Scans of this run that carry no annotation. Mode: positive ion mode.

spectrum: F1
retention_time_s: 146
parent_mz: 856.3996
moz: [126.053, 138.053, 168.064, 181.098, 186.074, 201.120, 204.085, 205.082, 208.058, 215.137, 252.133, 254.147, 366.139, 367.139, 368.137, 368.194, 383.217, 401.222, 413.410, 422.237, 493.300, 581.327, 587.196, 644.017, 731.267, 753.249, 767.385, 856.410]
abundance: [11, 41, 31, 8, 8, 6, 40, 6, 7, 31, 10, 8, 100, 9, 7, 13, 8, 11, 6, 6, 8, 14, 6, 7, 11, 6, 10, 11]

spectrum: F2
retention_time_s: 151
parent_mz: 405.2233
moz: [130.049, 139.038, 141.101, 156.073, 158.086, 159.090, 160.990, 163.078, 171.089, 171.112, 181.096, 197.123, 199.106, 200.105, 201.120, 215.134, 216.142, 229.118, 272.040, 278.146, 291.150, 313.192, 315.086, 337.198, 349.187, 367.195, 368.202, 380.992]
abundance: [10, 6, 11, 8, 7, 8, 6, 6, 8, 23, 10, 8, 13, 11, 39, 100, 19, 18, 6, 14, 6, 7, 8, 6, 6, 41, 13, 6]

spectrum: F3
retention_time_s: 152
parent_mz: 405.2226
moz: [102.056, 117.056, 124.033, 126.090, 130.064, 171.110, 181.098, 187.113, 197.050, 199.105, 201.122, 211.009, 215.136, 216.137, 229.115, 240.172, 254.148, 278.152, 287.015, 291.170, 326.171, 327.158, 347.662, 367.198, 381.693, 383.233, 389.190, 403.275]
abundance: [10, 22, 10, 9, 12, 26, 13, 10, 9, 20, 43, 9, 100, 14, 55, 10, 8, 16, 12, 18, 9, 8, 8, 42, 9, 10, 12, 9]

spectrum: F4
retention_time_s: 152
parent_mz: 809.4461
moz: [171.110, 199.109, 201.123, 204.087, 213.116, 215.111, 215.137, 215.183, 216.141, 229.117, 230.107, 273.070, 296.157, 326.166, 367.198, 368.197, 376.131, 383.227, 384.231, 439.965, 489.530, 521.666, 577.293, 581.333, 595.307, 608.230, 670.056, 809.443]
abundance: [13, 28, 8, 10, 5, 6, 47, 5, 9, 6, 5, 5, 5, 6, 16, 5, 4, 17, 12, 4, 5, 6, 4, 18, 6, 5, 4, 100]

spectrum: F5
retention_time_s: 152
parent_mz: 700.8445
moz: [126.055, 127.038, 138.055, 168.059, 171.105, 186.074, 187.083, 189.155, 199.109, 201.128, 204.085, 205.084, 246.145, 366.136, 367.139, 444.238, 445.246, 460.927, 493.276, 515.257, 566.290, 569.224, 585.598, 644.015, 670.418, 671.429, 697.278, 700.834]
abundance: [33, 13, 83, 37, 10, 30, 13, 8, 9, 10, 39, 13, 12, 100, 16, 29, 17, 8, 10, 8, 8, 11, 8, 36, 33, 14, 8, 11]

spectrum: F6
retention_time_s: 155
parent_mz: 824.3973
moz: [75.047, 85.031, 126.054, 138.054, 144.063, 168.065, 181.099, 186.075, 199.104, 204.086, 205.089, 217.080, 234.105, 294.181, 312.191, 366.138, 367.140, 422.212, 480.220, 512.198, 521.060, 545.289, 546.304, 589.319, 670.838, 743.378, 771.480, 772.467]
abundance: [8, 10, 8, 74, 11, 23, 11, 37, 9, 100, 16, 8, 13, 24, 8, 84, 16, 10, 8, 44, 10, 30, 20, 8, 8, 11, 12, 10]

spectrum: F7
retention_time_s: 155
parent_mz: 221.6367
moz: [103.055, 107.049, 108.051, 118.063, 120.082, 121.062, 130.071, 134.096, 139.100, 148.115, 205.968, 206.115, 207.042, 207.122]
abundance: [2, 100, 3, 3, 2, 4, 2, 3, 4, 3, 3, 35, 3, 4]

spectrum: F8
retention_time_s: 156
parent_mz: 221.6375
moz: [79.055, 95.037, 107.049, 119.049, 120.079, 121.044, 123.079, 146.165, 147.038, 156.009, 170.047, 174.089, 177.059, 194.992, 198.137, 203.021, 204.057, 205.124, 206.120, 220.093]
abundance: [5, 6, 100, 7, 5, 8, 6, 5, 14, 4, 6, 6, 8, 4, 6, 6, 4, 4, 26, 5]

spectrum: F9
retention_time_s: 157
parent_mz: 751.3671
moz: [126.054, 138.055, 139.060, 144.064, 168.042, 168.064, 171.113, 181.096, 186.076, 199.105, 199.177, 204.085, 205.088, 227.173, 294.179, 312.186, 366.137, 367.142, 426.223, 427.222, 527.276, 545.293, 546.301, 589.313, 589.809, 670.338, 670.843, 751.370]
abundance: [15, 50, 6, 8, 5, 36, 6, 15, 24, 10, 6, 68, 9, 12, 4, 4, 100, 26, 4, 5, 5, 34, 7, 8, 5, 10, 6, 19]

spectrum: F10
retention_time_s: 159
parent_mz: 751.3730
moz: [126.055, 138.055, 139.058, 144.063, 168.066, 181.096, 182.093, 186.075, 199.107, 199.184, 203.064, 204.085, 205.088, 266.834, 294.178, 366.138, 367.144, 426.235, 427.218, 440.250, 478.528, 545.294, 546.297, 547.298, 605.667, 652.392, 670.344, 749.351]
abundance: [13, 66, 17, 17, 51, 25, 12, 19, 17, 8, 8, 100, 9, 11, 11, 85, 9, 7, 9, 8, 8, 52, 10, 7, 7, 7, 10, 9]

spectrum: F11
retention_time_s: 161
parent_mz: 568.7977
moz: [86.099, 97.029, 99.045, 126.054, 127.039, 127.056, 138.051, 144.063, 147.043, 171.111, 172.117, 181.095, 186.074, 191.059, 199.105, 199.177, 204.084, 215.138, 227.175, 234.098, 294.217, 377.231, 487.770, 514.195, 538.371, 545.294, 549.284, 566.658]
abundance: [8, 8, 8, 30, 10, 8, 18, 40, 8, 7, 8, 16, 50, 6, 20, 13, 100, 7, 23, 8, 7, 6, 8, 7, 7, 34, 7, 6]

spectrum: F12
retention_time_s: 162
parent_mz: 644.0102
moz: [97.050, 162.054, 185.080, 187.113, 207.067, 211.026, 211.145, 229.926, 266.104, 287.959, 372.033, 411.063, 420.225, 420.973, 437.061, 476.001, 477.067, 518.004, 539.294, 560.219, 577.044, 587.810, 602.020, 603.018, 619.794, 641.019, 641.510, 644.012]
abundance: [8, 13, 7, 13, 11, 7, 11, 7, 7, 7, 8, 7, 7, 8, 7, 7, 8, 14, 7, 7, 8, 7, 36, 11, 8, 30, 18, 100]

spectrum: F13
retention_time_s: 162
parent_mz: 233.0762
moz: [99.045, 105.033, 117.054, 118.067, 130.065, 132.079, 137.028, 143.071, 144.081, 147.043, 159.095, 160.067, 160.094, 166.058, 167.049, 169.932, 170.059, 174.092, 187.083, 209.030, 211.053, 214.907, 216.012, 216.100, 217.103, 218.114, 226.964, 233.074]
abundance: [3, 4, 3, 5, 8, 26, 4, 33, 4, 8, 9, 4, 9, 3, 5, 4, 7, 18, 4, 4, 4, 4, 4, 100, 15, 4, 4, 28]

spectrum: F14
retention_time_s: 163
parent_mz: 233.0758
moz: [114.056, 115.056, 118.066, 119.069, 130.064, 130.960, 132.082, 137.999, 143.069, 144.081, 146.024, 147.038, 153.119, 159.092, 171.057, 173.146, 176.935, 187.089, 188.042, 188.068, 190.020, 205.011, 216.100, 217.103, 218.078, 220.794, 229.879, 233.077]
abundance: [6, 9, 14, 6, 11, 8, 22, 6, 24, 17, 6, 6, 7, 18, 9, 12, 6, 9, 6, 13, 7, 6, 100, 16, 6, 6, 6, 31]

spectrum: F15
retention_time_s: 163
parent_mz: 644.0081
moz: [130.086, 139.120, 162.050, 167.118, 177.054, 177.106, 204.087, 212.108, 213.123, 228.062, 337.962, 344.124, 391.157, 438.104, 450.232, 487.185, 491.867, 521.351, 538.021, 542.086, 554.142, 601.260, 602.020, 641.001, 641.507, 642.015, 642.314, 644.010]
abundance: [6, 5, 7, 7, 7, 6, 9, 6, 12, 7, 6, 6, 6, 5, 5, 6, 5, 6, 6, 7, 6, 5, 16, 31, 7, 7, 9, 100]

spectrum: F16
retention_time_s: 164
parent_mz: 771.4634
moz: [169.095, 171.113, 181.094, 183.106, 186.075, 199.108, 199.177, 200.110, 213.120, 227.172, 236.915, 294.192, 312.185, 329.217, 341.131, 347.168, 370.134, 390.223, 425.273, 426.239, 427.233, 528.265, 545.291, 546.290, 550.275, 622.000, 769.317, 771.469]
abundance: [7, 12, 27, 6, 6, 19, 10, 12, 8, 6, 7, 14, 8, 7, 6, 7, 5, 7, 6, 12, 6, 8, 51, 12, 6, 6, 6, 100]

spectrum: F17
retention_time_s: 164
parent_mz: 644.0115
moz: [86.096, 98.059, 185.957, 228.970, 288.706, 298.988, 309.944, 327.127, 456.414, 456.879, 526.308, 546.301, 572.227, 582.023, 587.300, 593.547, 594.262, 597.270, 602.029, 607.132, 625.177, 635.296, 640.784, 641.008, 641.080, 641.514, 641.996, 644.010]
abundance: [5, 5, 5, 7, 5, 6, 5, 5, 5, 5, 5, 6, 8, 9, 7, 6, 6, 5, 8, 5, 7, 6, 7, 25, 5, 15, 8, 100]

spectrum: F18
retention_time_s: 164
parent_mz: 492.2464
moz: [88.040, 119.050, 128.109, 136.074, 144.069, 147.044, 165.058, 183.150, 188.902, 206.116, 211.090, 222.035, 261.144, 277.171, 281.045, 319.144, 359.107, 370.702, 395.205, 397.224, 408.267, 421.060, 453.078, 473.214, 483.236, 484.811, 489.253, 492.248]
abundance: [7, 4, 12, 4, 5, 17, 6, 4, 6, 4, 5, 4, 4, 4, 4, 5, 6, 4, 4, 4, 5, 6, 5, 4, 6, 5, 4, 100]

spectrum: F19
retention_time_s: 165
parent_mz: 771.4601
moz: [81.901, 144.061, 171.109, 181.096, 187.139, 199.102, 199.177, 215.136, 217.085, 227.176, 234.108, 242.161, 272.143, 285.036, 294.173, 309.097, 313.197, 365.161, 376.147, 407.260, 426.234, 528.271, 540.350, 542.303, 545.290, 546.292, 627.471, 771.465]
abundance: [7, 6, 16, 26, 8, 23, 10, 17, 9, 6, 10, 5, 6, 7, 9, 6, 5, 6, 8, 7, 9, 5, 8, 6, 59, 21, 7, 100]

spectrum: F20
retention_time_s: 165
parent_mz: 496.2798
moz: [86.107, 109.066, 112.114, 121.023, 128.084, 128.108, 129.108, 145.027, 147.044, 169.127, 172.119, 177.055, 206.115, 207.115, 216.039, 251.072, 277.190, 283.108, 301.063, 304.978, 350.238, 351.247, 381.049, 423.224, 434.166, 493.266, 494.265, 496.280]
abundance: [7, 9, 15, 8, 8, 82, 18, 10, 51, 8, 9, 15, 40, 9, 10, 11, 22, 10, 9, 8, 35, 23, 9, 8, 9, 9, 17, 100]

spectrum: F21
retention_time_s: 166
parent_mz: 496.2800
moz: [87.057, 95.052, 107.048, 119.048, 124.079, 128.105, 136.077, 147.042, 177.049, 204.126, 206.115, 207.119, 242.082, 265.084, 277.191, 278.191, 302.113, 347.657, 350.240, 351.243, 352.158, 362.993, 370.022, 450.141, 469.712, 493.252, 494.244, 496.280]
abundance: [6, 5, 5, 8, 7, 33, 8, 43, 6, 5, 38, 5, 5, 6, 17, 8, 5, 5, 24, 10, 5, 5, 5, 5, 5, 10, 6, 100]

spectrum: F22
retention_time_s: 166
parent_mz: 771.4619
moz: [156.031, 181.097, 187.141, 188.032, 199.105, 204.092, 208.073, 213.120, 223.081, 233.164, 294.191, 312.180, 345.061, 424.685, 425.280, 427.183, 427.232, 461.670, 464.651, 480.091, 492.279, 527.285, 545.290, 547.293, 610.223, 627.287, 753.439, 771.460]
abundance: [10, 17, 23, 15, 36, 23, 12, 23, 11, 12, 14, 20, 11, 13, 18, 12, 14, 11, 19, 11, 14, 18, 57, 14, 11, 16, 12, 100]

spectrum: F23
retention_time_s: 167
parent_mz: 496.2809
moz: [116.070, 119.047, 137.057, 145.028, 147.042, 149.054, 177.052, 189.016, 203.103, 205.142, 206.119, 215.135, 229.158, 236.126, 253.156, 254.058, 255.105, 302.095, 307.210, 324.224, 350.246, 441.066, 483.246, 484.744, 493.248, 493.739, 494.245, 496.282]
abundance: [16, 18, 17, 40, 19, 13, 99, 16, 14, 16, 33, 21, 14, 82, 14, 13, 14, 13, 13, 56, 32, 14, 19, 15, 21, 15, 20, 100]

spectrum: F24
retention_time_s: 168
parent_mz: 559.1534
moz: [162.031, 162.053, 163.058, 190.048, 208.054, 215.045, 245.112, 248.967, 250.111, 262.077, 263.098, 334.086, 336.094, 352.100, 352.683, 391.087, 394.084, 411.025, 423.509, 484.898, 491.122, 501.166, 501.269, 536.256, 556.206, 556.314, 557.258, 559.154]
abundance: [9, 100, 10, 37, 23, 5, 11, 5, 6, 7, 6, 21, 6, 18, 7, 6, 6, 7, 7, 7, 7, 7, 9, 6, 6, 7, 8, 21]

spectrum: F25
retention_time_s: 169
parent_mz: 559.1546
moz: [137.078, 138.056, 144.045, 162.054, 176.110, 190.048, 208.059, 236.032, 244.147, 253.119, 263.070, 268.076, 288.101, 316.075, 334.090, 339.058, 342.414, 343.253, 352.099, 353.109, 370.929, 388.115, 438.248, 439.180, 440.201, 445.664, 448.217, 499.662]
abundance: [9, 11, 11, 100, 10, 62, 68, 11, 10, 9, 9, 10, 10, 18, 60, 11, 9, 12, 30, 10, 11, 11, 10, 9, 10, 11, 10, 9]

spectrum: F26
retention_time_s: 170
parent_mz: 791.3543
moz: [101.059, 126.055, 147.042, 162.053, 168.040, 190.049, 204.092, 206.098, 213.103, 291.039, 299.728, 316.074, 389.121, 453.192, 461.998, 484.404, 518.589, 554.202, 591.342, 633.687, 673.108, 685.209, 749.261, 783.244, 787.895, 788.043, 789.329, 791.347]
abundance: [8, 9, 66, 42, 8, 11, 9, 12, 10, 13, 9, 11, 8, 8, 9, 9, 9, 9, 9, 11, 9, 8, 8, 8, 8, 14, 18, 100]

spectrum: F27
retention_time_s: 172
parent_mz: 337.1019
moz: [86.100, 87.102, 100.054, 105.033, 120.079, 121.082, 123.063, 137.057, 146.061, 158.092, 165.065, 176.105, 177.102, 191.054, 203.021, 214.059, 219.923, 223.062, 223.113, 233.164, 255.009, 262.170, 270.162, 280.106, 294.048, 318.099, 335.186, 337.102]
abundance: [8, 4, 5, 4, 15, 5, 4, 5, 8, 5, 4, 5, 4, 5, 4, 4, 4, 4, 7, 8, 5, 4, 4, 5, 4, 6, 5, 100]

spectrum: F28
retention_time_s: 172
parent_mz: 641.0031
moz: [86.095, 156.012, 162.053, 193.072, 207.134, 213.124, 243.111, 267.189, 309.100, 314.180, 329.982, 337.135, 408.246, 423.187, 424.658, 430.161, 452.680, 476.021, 478.659, 539.999, 582.045, 602.003, 603.020, 603.141, 613.781, 617.984, 622.005, 641.005]
abundance: [13, 11, 15, 12, 16, 14, 12, 10, 11, 11, 10, 9, 12, 15, 10, 13, 11, 10, 10, 15, 10, 12, 18, 11, 10, 12, 13, 100]

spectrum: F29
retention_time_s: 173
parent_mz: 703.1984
moz: [146.053, 162.053, 163.057, 190.047, 204.073, 208.056, 209.060, 210.915, 243.150, 268.098, 316.080, 332.081, 334.087, 335.096, 348.008, 352.103, 427.408, 587.333, 602.027, 622.024, 644.013, 644.998, 667.151, 668.174, 684.398, 685.266, 686.289, 703.198]
abundance: [9, 100, 26, 38, 5, 23, 9, 5, 5, 5, 14, 5, 18, 6, 5, 11, 6, 6, 9, 5, 56, 8, 5, 6, 7, 5, 6, 91]

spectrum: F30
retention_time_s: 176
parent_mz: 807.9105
moz: [138.054, 139.056, 168.065, 185.042, 186.074, 199.103, 200.176, 204.053, 204.086, 205.090, 205.126, 233.148, 294.177, 330.168, 354.061, 366.137, 367.138, 510.674, 544.335, 622.043, 642.352, 644.017, 645.854, 658.399, 659.382, 753.460, 803.729, 807.918]
abundance: [12, 14, 44, 7, 14, 7, 7, 6, 41, 15, 7, 12, 7, 7, 7, 100, 30, 6, 7, 16, 7, 10, 10, 7, 12, 9, 7, 9]

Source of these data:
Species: Homo sapiens
Mass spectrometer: impact
Study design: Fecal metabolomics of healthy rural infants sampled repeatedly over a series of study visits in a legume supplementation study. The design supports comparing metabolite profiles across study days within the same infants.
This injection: method: C18 reverse phase, ESI positive, Maxis Impact HD; time: day 12; extract: ethanol-water (9:1); material: feces; clinical group: healthy
Project: Malawi Legume Study
